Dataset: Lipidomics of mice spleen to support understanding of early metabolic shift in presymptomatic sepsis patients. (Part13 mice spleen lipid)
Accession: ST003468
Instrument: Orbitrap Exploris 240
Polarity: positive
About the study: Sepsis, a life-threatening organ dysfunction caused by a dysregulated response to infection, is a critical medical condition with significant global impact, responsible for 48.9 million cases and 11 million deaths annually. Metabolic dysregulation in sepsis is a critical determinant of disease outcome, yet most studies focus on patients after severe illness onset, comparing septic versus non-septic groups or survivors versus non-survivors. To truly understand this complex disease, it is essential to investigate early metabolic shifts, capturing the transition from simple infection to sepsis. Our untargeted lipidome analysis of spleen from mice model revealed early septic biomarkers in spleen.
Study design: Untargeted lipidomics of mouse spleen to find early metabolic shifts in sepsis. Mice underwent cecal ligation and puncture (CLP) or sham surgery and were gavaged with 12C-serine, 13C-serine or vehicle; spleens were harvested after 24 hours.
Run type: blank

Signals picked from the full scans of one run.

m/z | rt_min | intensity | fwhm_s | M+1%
232.928 | 1.20 | 1.4e5 | 158 | -
539.127 | 1.20 | 5.5e4 | 5 | -
272.258 | 1.22 | 9.6e4 | 11 | -
332.316 | 1.22 | 9.2e4 | 6 | -
521.118 | 1.23 | 1.4e5 | 8 | 47
584.186 | 1.23 | 8.7e4 | 5 | 58
326.378 | 1.23 | 5.5e4 | 4 | -
412.863 | 1.25 | 8.6e4 | 143 | -
556.152 | 1.25 | 6.1e4 | 4 | -
284.331 | 1.28 | 1.8e5 | 6 | 25
297.242 | 1.30 | 8.7e4 | 5 | -
314.269 | 1.30 | 6.6e4 | 4 | -
330.337 | 1.30 | 6.2e4 | 4 | -
652.416 | 1.31 | 8.8e4 | 6 | -
207.174 | 1.32 | 1.1e5 | 4 | -
632.154 | 1.32 | 6.8e4 | 4 | 55
341.305 | 1.32 | 6.4e4 | 5 | -
298.347 | 1.32 | 4.9e4 | 9 | -
299.258 | 1.33 | 9.8e4 | 9 | 23
329.280 | 1.33 | 8.4e4 | 3 | -
496.340 | 1.35 | 1.1e5 | 5 | 25
580.361 | 1.35 | 8.6e4 | 8 | 37
251.047 | 1.38 | 1.0e5 | 5 | -
551.381 | 1.42 | 1.7e5 | 5 | 30
225.060 | 1.42 | 1.4e5 | 5 | -
429.089 | 1.42 | 1.0e5 | 7 | -
301.058 | 1.42 | 9.9e4 | 5 | -
613.352 | 1.42 | 7.9e4 | 5 | -
227.022 | 1.42 | 6.1e4 | 5 | -
430.089 | 1.42 | 5.9e4 | 4 | -
494.173 | 1.42 | 5.2e4 | 5 | -
557.850 | 1.42 | 5.0e4 | 7 | -
281.051 | 1.43 | 2.2e5 | 5 | 24
224.063 | 1.43 | 2.0e5 | 4 | -
225.043 | 1.43 | 1.8e5 | 5 | -
604.364 | 1.43 | 1.5e5 | 5 | 47
300.061 | 1.43 | 1.4e5 | 4 | -
531.275 | 1.43 | 8.0e4 | 4 | -
372.347 | 1.43 | 7.6e4 | 3 | -
248.059 | 1.43 | 6.7e4 | 4 | -
609.881 | 1.43 | 6.5e4 | 23 | -
548.301 | 1.43 | 5.3e4 | 4 | -
839.625 | 1.43 | 5.1e4 | 5 | -
477.301 | 1.44 | 6.8e4 | 7 | -
242.284 | 1.45 | 1.2e5 | 4 | -
549.149 | 1.46 | 7.0e4 | 3 | 44
550.446 | 1.46 | 5.7e4 | 3 | -
428.374 | 1.48 | 1.5e5 | 3 | 24
363.311 | 1.51 | 8.1e4 | 11 | -
219.174 | 1.53 | 5.0e4 | 3 | -
819.460 | 1.56 | 1.2e5 | 4 | -
557.348 | 1.56 | 7.5e4 | 11 | -
686.203 | 1.56 | 5.0e4 | 81 | -
721.257 | 1.56 | 5.0e4 | 4 | -
579.360 | 1.57 | 8.3e4 | 3 | -
631.895 | 1.57 | 8.0e4 | 4 | -
596.138 | 1.57 | 7.8e4 | 7 | -
597.136 | 1.57 | 7.5e4 | 3 | -
695.358 | 1.57 | 6.8e4 | 5 | -
436.400 | 1.57 | 6.2e4 | 5 | -
304.175 | 1.57 | 5.9e4 | 24 | -
846.479 | 1.57 | 4.9e4 | 3 | -
227.450 | 1.57 | 4.8e4 | 7 | -
535.837 | 1.57 | 4.8e4 | 17 | -
595.137 | 1.58 | 9.5e4 | 9 | -
761.355 | 1.58 | 5.2e4 | 12 | -
559.425 | 1.58 | 4.8e4 | 9 | -
1000.287 | 1.58 | 4.8e4 | 6 | -
834.222 | 1.60 | 5.0e4 | 196 | -
286.274 | 1.62 | 7.4e4 | 4 | -
205.159 | 1.65 | 5.9e4 | 6 | -
613.145 | 1.65 | 5.6e4 | 3 | -
220.183 | 1.66 | 1.0e5 | 5 | -
650.439 | 1.73 | 8.0e4 | 7 | 44
498.356 | 1.79 | 5.9e4 | 5 | -
998.289 | 1.81 | 1.1e5 | 3 | 84
271.916 | 1.81 | 8.7e4 | 3 | -
230.890 | 1.81 | 6.4e4 | 9 | -
248.901 | 1.81 | 6.1e4 | 27 | -
469.798 | 1.81 | 5.0e4 | 3 | -
488.301 | 1.81 | 4.8e4 | 6 | -
706.172 | 1.84 | 6.6e4 | 5 | -
357.311 | 1.88 | 1.4e5 | 4 | 22
524.372 | 1.92 | 5.2e4 | 5 | -
298.878 | 1.99 | 5.6e4 | 146 | -
298.347 | 2.01 | 2.2e5 | 5 | 19
559.132 | 2.01 | 1.5e5 | 3 | 41
315.093 | 2.01 | 5.5e4 | 3 | -
375.096 | 2.01 | 4.8e4 | 3 | -
400.378 | 2.03 | 9.1e4 | 4 | -
415.237 | 2.18 | 5.9e4 | 5 | -
431.384 | 2.23 | 5.5e4 | 4 | -
459.416 | 2.24 | 6.9e4 | 5 | -
710.431 | 2.25 | 9.3e4 | 5 | 45
704.193 | 2.36 | 1.1e5 | 3 | 71
654.332 | 2.39 | 1.5e5 | 5 | 40
710.395 | 2.40 | 1.2e5 | 5 | 37
459.416 | 2.44 | 6.6e4 | 5 | -
228.196 | 2.44 | 6.4e4 | 7 | -
431.384 | 2.44 | 5.5e4 | 5 | -
469.081 | 2.60 | 7.2e4 | 4 | 46
429.089 | 2.60 | 4.8e4 | 6 | -
447.099 | 2.60 | 4.8e4 | 5 | -
520.363 | 2.63 | 8.8e4 | 4 | 34
548.394 | 2.63 | 6.6e4 | 4 | -
219.174 | 2.64 | 7.6e4 | 6 | -
576.426 | 2.64 | 6.9e4 | 5 | 47
780.191 | 2.67 | 6.0e4 | 5 | 69
612.167 | 2.92 | 2.1e5 | 5 | -
224.063 | 2.92 | 9.2e4 | 7 | -
595.157 | 2.92 | 8.0e4 | 5 | -
306.872 | 2.92 | 5.6e4 | 5 | -
705.519 | 2.92 | 5.2e4 | 37 | -
593.158 | 2.94 | 1.8e5 | 5 | -
613.165 | 2.94 | 1.6e5 | 5 | 49
649.124 | 2.94 | 1.4e5 | 4 | 58
594.158 | 2.94 | 1.2e5 | 5 | -
447.117 | 2.94 | 9.8e4 | 6 | 28
225.060 | 2.94 | 5.5e4 | 10 | -
633.151 | 2.94 | 5.3e4 | 4 | 58
521.118 | 2.98 | 4.8e4 | 7 | -
732.223 | 3.00 | 6.1e4 | 8 | -
810.604 | 3.06 | 1.0e5 | 49 | -
379.014 | 3.06 | 5.9e4 | 33 | -
488.302 | 3.06 | 5.0e4 | 6 | -
592.420 | 3.07 | 5.9e4 | 3 | -
609.882 | 3.09 | 5.5e4 | 55 | -
688.160 | 3.10 | 6.6e4 | 17 | -
443.268 | 3.16 | 9.4e4 | 5 | -
595.874 | 3.20 | 4.8e4 | 22 | -
571.931 | 3.21 | 5.3e4 | 35 | -
953.582 | 3.22 | 5.6e4 | 29 | -
746.563 | 3.22 | 5.3e4 | 54 | -
617.385 | 3.22 | 5.0e4 | 33 | -
723.542 | 3.23 | 9.2e4 | 26 | 67
782.086 | 3.25 | 8.0e4 | 37 | 48
637.468 | 3.25 | 7.8e4 | 77 | -
391.284 | 3.26 | 9.4e4 | 9 | -
585.443 | 3.26 | 5.4e4 | 56 | -
464.374 | 3.27 | 8.5e4 | 12 | -
413.266 | 3.27 | 7.3e4 | 7 | -
549.403 | 3.28 | 6.6e4 | 3 | -
778.213 | 3.29 | 1.5e5 | 3 | -
780.210 | 3.29 | 9.8e4 | 4 | -
752.563 | 3.29 | 7.7e4 | 34 | -
313.321 | 3.29 | 6.4e4 | 3 | -
776.474 | 3.30 | 7.0e4 | 25 | -
615.488 | 3.30 | 6.0e4 | 43 | -
595.372 | 3.30 | 5.7e4 | 17 | -
732.447 | 3.30 | 5.0e4 | 54 | 58
702.538 | 3.33 | 9.1e4 | 43 | -
839.626 | 3.33 | 7.6e4 | 49 | -
505.390 | 3.33 | 5.6e4 | 40 | -
1006.719 | 3.36 | 7.0e4 | 60 | -
753.064 | 3.36 | 6.5e4 | 51 | -
779.229 | 3.36 | 4.9e4 | 3 | -
1013.751 | 3.37 | 6.4e4 | 41 | -
541.451 | 3.37 | 5.3e4 | 58 | -
281.051 | 3.38 | 1.4e5 | 7 | -
566.176 | 3.38 | 7.9e4 | 4 | -
956.211 | 3.38 | 6.8e4 | 61 | -
391.342 | 3.38 | 5.9e4 | 46 | -
503.108 | 3.38 | 5.4e4 | 6 | -
704.010 | 3.38 | 5.1e4 | 72 | -
544.101 | 3.38 | 4.8e4 | 3 | -
543.100 | 3.39 | 7.9e4 | 5 | -
694.521 | 3.39 | 7.0e4 | 26 | -
542.141 | 3.39 | 6.7e4 | 8 | -
686.506 | 3.39 | 5.2e4 | 54 | -
364.342 | 3.39 | 5.1e4 | 59 | -
559.074 | 3.40 | 1.5e5 | 5 | 48
225.043 | 3.40 | 9.7e4 | 10 | -
840.127 | 3.40 | 6.7e4 | 47 | -
780.210 | 3.40 | 6.4e4 | 3 | -
497.424 | 3.40 | 5.7e4 | 57 | -
665.500 | 3.41 | 9.0e4 | 13 | 51
781.584 | 3.41 | 8.3e4 | 42 | -
779.213 | 3.41 | 7.9e4 | 3 | -
710.394 | 3.41 | 5.6e4 | 39 | -
601.472 | 3.41 | 5.2e4 | 28 | -
598.112 | 3.42 | 6.7e4 | 7 | -
478.178 | 3.44 | 9.1e4 | 3 | -
643.151 | 3.44 | 7.1e4 | 37 | -
695.023 | 3.44 | 5.9e4 | 27 | -
811.106 | 3.46 | 7.1e4 | 45 | -
662.499 | 3.47 | 8.8e4 | 29 | -
789.576 | 3.47 | 5.6e4 | 15 | -
518.369 | 3.47 | 5.4e4 | 54 | -
549.416 | 3.48 | 8.3e4 | 67 | -
868.647 | 3.48 | 7.6e4 | 46 | -
574.433 | 3.48 | 6.8e4 | 51 | -
897.667 | 3.48 | 6.0e4 | 50 | -
676.302 | 3.48 | 5.9e4 | 5 | -
604.790 | 3.49 | 5.9e4 | 43 | -
674.288 | 3.50 | 1.3e5 | 6 | -
747.377 | 3.50 | 9.3e4 | 7 | 34
926.689 | 3.51 | 6.6e4 | 56 | -
854.207 | 3.52 | 7.4e4 | 3 | 69
869.148 | 3.52 | 6.7e4 | 46 | -
811.606 | 3.52 | 5.2e4 | 21 | -
